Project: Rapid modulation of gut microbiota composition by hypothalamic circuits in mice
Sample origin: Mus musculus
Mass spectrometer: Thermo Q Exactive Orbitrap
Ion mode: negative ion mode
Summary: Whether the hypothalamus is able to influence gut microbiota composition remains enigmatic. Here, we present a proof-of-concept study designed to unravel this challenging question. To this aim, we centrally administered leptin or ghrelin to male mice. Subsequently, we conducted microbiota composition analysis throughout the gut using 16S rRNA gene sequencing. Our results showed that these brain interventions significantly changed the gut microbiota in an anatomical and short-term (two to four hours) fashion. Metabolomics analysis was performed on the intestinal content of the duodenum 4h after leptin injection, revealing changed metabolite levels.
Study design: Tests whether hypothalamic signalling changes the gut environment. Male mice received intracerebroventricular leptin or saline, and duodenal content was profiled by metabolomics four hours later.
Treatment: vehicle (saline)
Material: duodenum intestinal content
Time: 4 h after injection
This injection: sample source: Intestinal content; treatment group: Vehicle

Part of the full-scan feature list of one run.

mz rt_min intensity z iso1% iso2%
130.052 10.28 1.6e5 - - -
258.819 10.28 1.5e5 - - -
219.846 10.28 1.4e5 - - -
191.856 10.28 1.4e5 - - -
256.822 10.28 1.4e5 - - -
112.989 10.28 1.3e5 - - -
357.104 10.28 1.1e5 - - -
157.932 10.28 1.0e5 - - -
175.943 10.28 8.8e4 - - -
277.051 10.28 8.2e4 - - -
132.031 10.28 7.7e4 - - -
142.945 10.28 7.7e4 - - -
159.067 10.28 7.3e4 - - -
126.906 10.28 7.0e4 - - -
114.021 10.28 6.1e4 - - -
181.052 10.28 6.0e4 - - -
126.021 10.28 6.0e4 - - -
249.922 10.28 5.9e4 - - -
229.938 10.34 6.6e5 - - -
138.972 10.34 6.2e5 - - -
208.935 10.34 5.9e5 - - -
75.009 10.34 4.6e5 - - -
245.114 10.34 4.4e5 - - -
179.036 10.34 3.3e5 1 14 -
275.054 10.34 3.1e5 - - -
129.057 10.34 2.8e5 - - -
425.181 10.34 2.7e5 - - -
99.010 10.34 2.3e5 - - -
186.935 10.34 2.2e5 - - -
236.972 10.34 2.0e5 - - -
188.943 10.34 1.6e5 - - -
324.133 10.34 1.5e5 - - -
169.052 10.34 1.4e5 - - -
223.900 10.34 1.3e5 - - -
302.073 10.34 1.2e5 - - -
245.947 10.34 1.2e5 - - -
129.938 10.34 1.1e5 - - -
137.026 10.34 8.7e4 - - -
193.072 10.34 8.7e4 - - -
185.948 10.34 8.6e4 - - -
168.982 10.34 7.4e4 - - -
171.067 10.34 6.4e4 - - -
224.041 10.34 6.2e4 - - -
202.036 10.34 4.3e4 - - -
119.948 10.34 3.7e4 - - -
217.120 10.39 4.3e5 - - -
221.903 10.39 4.2e5 - - -
318.167 10.39 2.9e5 - - -
172.959 10.39 2.7e5 - - -
124.956 10.39 2.5e5 - - -
203.937 10.39 2.2e5 - - -
235.954 10.39 2.1e5 - - -
210.932 10.39 2.1e5 - - -
354.144 10.39 1.5e5 - - -
112.042 10.39 1.3e5 - - -
96.961 10.39 1.1e5 - - -
403.220 10.39 1.1e5 - - -
146.967 10.39 1.0e5 - - -
63.993 10.39 7.6e4 - - -
132.068 10.39 6.8e4 - - -
185.867 10.39 6.3e4 - - -
221.031 10.39 6.1e4 - - -
201.089 10.39 5.2e4 - - -
153.032 10.39 4.5e4 - - -
173.094 10.44 5.4e5 - - -
319.080 10.44 5.0e5 - - -
248.922 10.44 4.9e5 - - -
329.109 10.44 4.0e5 - - -
179.050 10.44 3.3e5 - - -
346.099 10.44 3.1e5 - - -
146.084 10.44 1.8e5 - - -
120.014 10.44 1.3e5 - - -
262.057 10.44 1.2e5 - - -
196.075 10.44 1.2e5 - - -
90.990 10.44 1.1e5 - - -
238.021 10.44 8.2e4 - - -
346.162 10.44 7.9e4 - - -
89.022 10.44 7.5e4 - - -
111.010 10.44 7.4e4 - - -
174.078 10.44 7.3e4 - - -
117.057 10.44 6.9e4 - - -
180.974 10.44 5.9e4 - - -
93.010 10.44 5.5e4 - - -
84.991 10.44 5.5e4 - - -
134.051 10.44 4.9e4 - - -
197.067 10.50 7.7e5 - - -
195.052 10.50 7.0e5 1 9 -
98.950 10.50 5.0e5 - - -
155.000 10.50 4.9e5 - - -
147.031 10.50 4.9e5 - - -
82.955 10.50 4.2e5 - - -
227.078 10.50 3.9e5 - - -
68.996 10.50 3.8e5 - - -
129.021 10.50 3.6e5 - - -
146.047 10.50 3.1e5 - - -
179.066 10.50 3.1e5 - - -
229.048 10.50 2.8e5 - - -
274.141 10.50 2.6e5 - - -
147.013 10.50 2.6e5 - - -
192.068 10.50 2.2e5 - - -
142.052 10.50 1.8e5 - - -
154.059 10.50 1.7e5 - - -
144.925 10.50 1.5e5 - - -
144.031 10.50 1.2e5 - - -
179.068 10.50 1.2e5 - - -
327.233 10.50 9.9e4 - - -
237.062 10.50 9.7e4 - - -
154.016 10.50 9.6e4 - - -
191.057 10.50 9.4e4 - - -
204.067 10.50 9.3e4 - - -
153.020 10.50 6.5e4 - - -
186.078 10.50 6.5e4 - - -
156.068 10.50 5.8e4 - - -
188.066 10.50 5.8e4 - - -
121.006 10.50 5.7e4 - - -
179.070 10.50 5.6e4 - - -
159.973 10.50 5.2e4 - - -
118.905 10.50 4.6e4 - - -
164.073 10.55 5.0e5 - - -
151.027 10.55 4.0e5 1 19 -
223.046 10.55 3.8e5 - - -
163.041 10.55 3.4e5 - - -
222.027 10.55 2.4e5 - - -
125.037 10.55 2.4e5 - - -
189.041 10.55 2.1e5 - - -
218.104 10.55 2.1e5 - - -
159.031 10.55 2.0e5 - - -
157.038 10.55 1.4e5 - - -
313.239 10.55 1.3e5 - - -
188.057 10.55 1.0e5 - - -
131.047 10.55 9.1e4 - - -
125.001 10.55 8.8e4 - - -
141.021 10.55 8.3e4 - - -
311.223 10.55 7.0e4 - - -
162.057 10.55 6.5e4 - - -
181.073 10.60 6.5e5 - - -
91.028 10.60 3.9e5 - - -
375.276 10.60 1.8e5 - - -
88.005 10.60 1.0e5 - - -
176.040 10.60 8.6e4 - - -
91.022 10.60 8.4e4 - - -
90.985 10.60 6.5e4 - - -
190.052 10.60 6.3e4 - - -
281.249 10.66 1.0e5 - - -
209.056 10.66 8.7e4 - - -
290.065 10.66 8.7e4 - - -
196.948 10.66 8.1e4 - - -
372.813 10.66 7.0e4 - - -
218.046 10.66 5.4e4 - - -
248.078 10.66 4.7e4 - - -
120.929 10.71 4.5e5 - - -
286.853 10.71 2.3e5 - - -
128.922 10.71 2.2e5 - - -
309.023 10.71 1.9e5 - - -
288.851 10.71 1.1e5 - - -
370.815 10.71 9.2e4 - - -
128.973 10.71 8.6e4 - - -
173.058 10.71 6.2e4 - - -
632.729 10.76 5.4e5 - - -
716.691 10.76 3.2e5 - - -
172.987 10.76 2.5e5 - - -
634.727 10.76 2.3e5 - - -
384.840 10.76 1.8e5 - - -
300.878 10.76 1.7e5 - - -
718.688 10.76 1.5e5 - - -
84.970 10.76 1.2e5 - - -
132.963 10.76 1.2e5 - - -
800.652 10.76 9.7e4 - - -
280.908 10.76 9.5e4 - - -
202.893 10.76 8.3e4 - - -
90.981 10.81 3.1e5 - - -
129.000 10.81 2.4e5 - - -
145.951 10.81 1.2e5 - - -
185.094 10.81 1.0e5 - - -
780.370 10.92 7.0e4 - - -
221.031 10.92 3.0e4 - - -
191.996 10.98 3.8e5 - - -
467.301 10.98 9.6e4 - - -
401.130 11.03 8.3e5 1 15 -
471.076 11.03 6.7e5 - - -
91.028 11.03 3.8e5 - - -
260.077 11.03 7.0e4 - - -
289.068 11.03 5.1e4 - - -
614.296 11.03 4.3e4 - - -
194.104 11.03 3.9e4 - - -
729.232 11.09 7.4e5 - - -
130.052 11.09 6.8e5 - - -
475.130 11.09 6.2e5 - - -
455.102 11.09 5.6e5 1 16 -
477.146 11.09 3.9e5 - - -
469.052 11.09 2.6e5 - - -
447.136 11.09 2.1e5 - - -
96.781 11.09 1.7e5 - - -
98.950 11.09 1.4e5 - - -
182.997 11.09 1.0e5 - - -
168.982 11.09 7.5e4 - - -
229.006 11.09 7.1e4 - - -
126.937 11.14 8.3e5 - - -
209.067 11.14 8.2e5 - - -
140.987 11.14 6.3e5 - - -
115.005 11.14 6.1e5 - - -
128.934 11.14 4.9e5 - - -
208.055 11.14 4.7e5 - - -
215.034 11.14 4.3e5 - - -
173.010 11.14 4.2e5 - - -
160.063 11.14 4.1e5 - - -
304.152 11.14 3.8e5 - - -
71.014 11.14 3.3e5 - - -
331.162 11.14 2.9e5 - - -
155.000 11.14 2.8e5 - - -
232.932 11.14 2.6e5 1 21 -
187.943 11.14 2.4e5 - - -
172.959 11.14 2.2e5 - - -
191.021 11.14 2.2e5 - - -
259.092 11.14 2.1e5 - - -
82.955 11.14 2.1e5 - - -
205.036 11.14 2.1e5 - - -
229.938 11.14 1.7e5 - - -
262.057 11.14 1.7e5 - - -
345.178 11.14 1.5e5 - - -
483.257 11.14 1.5e5 - - -
130.931 11.14 1.3e5 - - -
203.937 11.14 1.3e5 - - -
152.997 11.14 1.3e5 - - -
190.019 11.14 1.2e5 - - -
91.021 11.14 6.7e4 - - -
249.942 11.14 6.4e4 - - -
402.295 11.14 6.1e4 - - -
188.057 11.14 6.0e4 - - -
514.284 11.14 4.5e4 - - -
224.078 11.19 7.3e5 1 8 -
72.009 11.19 4.4e5 - - -
208.083 11.19 4.3e5 - - -
124.042 11.19 4.0e5 - - -
122.059 11.19 3.3e5 - - -
218.964 11.19 2.7e5 - - -
191.057 11.19 1.8e5 - - -
206.068 11.19 1.1e5 - - -
140.037 11.19 1.1e5 - - -
178.073 11.19 1.0e5 - - -
144.047 11.19 9.9e4 - - -
295.228 11.19 8.8e4 - - -
686.144 11.19 7.6e4 - - -
158.047 11.19 6.7e4 - - -
72.993 11.19 6.7e4 - - -
269.088 11.19 6.4e4 - - -
139.005 11.19 6.3e4 - - -
233.930 11.19 6.2e4 - - -
260.125 11.19 6.0e4 - - -
178.978 11.19 5.9e4 - - -
390.871 11.19 5.9e4 - - -
403.307 11.19 5.6e4 - - -
200.094 11.19 5.6e4 - - -
156.068 11.19 5.4e4 - - -
174.042 11.19 5.1e4 - - -
165.076 11.19 4.8e4 - - -
150.041 11.19 4.4e4 - - -
124.956 11.19 4.2e4 - - -
73.971 11.19 3.0e4 - - -
131.060 11.30 8.4e5 - - -
221.067 11.30 5.0e5 - - -
214.024 11.30 2.8e5 - - -
166.040 11.30 2.3e5 - - -
281.088 11.30 6.4e4 - - -
255.010 11.30 5.2e4 - - -
280.236 11.30 4.2e4 - - -
114.021 11.30 4.1e4 - - -
235.926 11.30 2.8e4 - - -
78.959 11.35 7.5e5 - - -
267.072 11.35 6.8e5 - - -
173.094 11.35 4.2e5 - - -
90.981 11.35 4.1e5 - - -
311.223 11.35 5.5e4 - - -
297.244 11.35 4.7e4 - - -
121.006 11.35 3.9e4 - - -
327.094 11.35 3.4e4 - - -
245.984 11.40 6.2e5 - - -
203.104 11.40 5.8e5 - - -
156.992 11.40 3.9e5 - - -
132.869 11.40 3.3e5 - - -
187.110 11.40 2.9e5 - - -
178.974 11.40 2.8e5 - - -
228.999 11.40 1.6e5 - - -
134.866 11.40 1.6e5 - - -
182.997 11.40 1.4e5 - - -
66.010 11.40 9.0e4 - - -
172.099 11.40 6.2e4 - - -
146.967 11.46 4.2e5 - - -
176.001 11.46 3.3e5 - - -
86.000 11.46 3.0e5 - - -
190.929 11.46 1.8e5 - - -
171.079 11.46 1.5e5 - - -
103.005 11.46 4.1e4 - - -
246.960 11.57 1.4e5 - - -
346.056 11.62 7.8e5 - - -
453.926 11.62 7.7e5 - - -
792.862 11.62 7.0e5 - - -
102.958 11.62 6.0e5 - - -
182.979 11.62 5.8e5 - - -
318.952 11.62 5.5e5 - - -
690.881 11.62 4.4e5 - - -
414.043 11.62 4.1e5 - - -
157.013 11.62 4.0e5 - - -
860.851 11.62 3.3e5 - - -
758.870 11.62 2.9e5 - - -
127.003 11.62 2.7e5 - - -
482.030 11.62 2.1e5 - - -
466.939 11.62 2.1e5 - - -
522.914 11.62 1.5e5 - - -
62.241 11.62 1.4e5 - - -
84.991 11.62 1.4e5 - - -
194.989 11.62 9.1e4 - - -
271.228 11.62 4.8e4 - - -
591.076 11.73 5.9e5 - - -
112.981 11.73 4.6e5 - - -
659.064 11.73 3.5e5 - - -
409.096 11.73 2.0e5 - - -
91.991 11.73 2.0e5 - - -
180.985 11.73 1.1e5 - - -
263.077 11.73 8.1e4 - - -
225.000 11.73 6.7e4 - - -
190.073 11.73 4.5e4 - - -
90.981 11.78 3.9e5 - - -
112.955 11.78 3.4e5 - - -
264.934 11.78 5.9e4 - - -
323.029 11.83 7.1e5 1 13 -
91.028 11.83 3.7e5 - - -
127.053 11.83 2.3e5 - - -
391.016 11.83 2.1e5 - - -
168.992 11.83 6.4e4 - - -
267.072 11.89 2.9e5 - - -
178.045 11.89 5.4e4 - - -
213.089 11.89 4.8e4 - - -
186.078 11.89 4.4e4 - - -
129.977 11.94 6.5e5 - - -
61.988 11.94 5.7e5 - - -
163.051 11.94 4.2e4 - - -
189.089 11.99 6.1e5 - - -
226.040 11.99 4.6e5 - - -
91.028 11.99 3.9e5 - - -
74.025 11.99 2.4e5 - - -
269.088 11.99 2.3e5 - - -
267.021 11.99 1.7e5 - - -
91.019 11.99 7.6e4 - - -
402.295 11.99 7.3e4 - - -
266.088 11.99 5.2e4 - - -
240.081 11.99 4.0e4 - - -
113.037 12.05 5.5e5 - - -
86.000 12.05 3.1e5 - - -
134.019 12.05 2.7e5 - - -
71.014 12.05 2.3e5 - - -
201.089 12.05 1.8e5 - - -
155.000 12.05 1.2e5 - - -
78.959 12.05 1.1e5 - - -
144.047 12.05 8.5e4 - - -
281.249 12.05 7.5e4 - - -
124.009 12.05 6.8e4 - - -
397.260 12.05 6.0e4 - - -
139.005 12.05 5.0e4 - - -
308.099 12.05 5.0e4 - - -
100.041 12.05 4.3e4 - - -
91.097 12.05 3.9e4 - - -
238.994 12.10 5.8e5 - - -
149.047 12.10 3.6e5 - - -
68.996 12.10 3.5e5 - - -
128.961 12.10 3.4e5 - - -
172.063 12.10 1.4e5 - - -
306.981 12.10 1.2e5 - - -
200.019 12.10 1.2e5 - - -
514.284 12.10 1.0e5 - - -
82.955 12.10 7.6e4 - - -
246.110 12.10 7.3e4 - - -
159.067 12.10 5.3e4 - - -
168.068 12.10 5.2e4 - - -
153.068 12.10 4.3e4 - - -
250.093 12.10 3.9e4 - - -
237.062 12.10 3.0e4 - - -
197.023 12.16 1.5e5 - - -
83.026 12.16 1.4e5 - - -
146.029 12.16 6.2e4 - - -
92.035 12.16 5.5e4 - - -
236.005 12.16 3.5e4 - - -
173.058 12.16 3.3e4 - - -
182.923 12.16 2.6e4 - - -
219.099 12.21 4.7e5 - - -
242.115 12.21 2.2e5 - - -
404.105 12.21 1.7e5 - - -
251.077 12.21 5.7e4 - - -
377.086 12.21 5.1e4 - - -
228.064 12.21 3.9e4 - - -
91.028 12.26 4.2e5 - - -
90.981 12.26 3.9e5 - - -
617.157 12.26 3.4e5 1 27 -
539.137 12.26 2.9e5 1 15 38
71.014 12.26 2.5e5 - - -
216.099 12.26 2.3e5 - - -
135.033 12.26 2.2e5 - - -
122.026 12.26 1.9e5 - - -
182.981 12.26 1.1e5 - - -
163.041 12.26 5.9e4 - - -
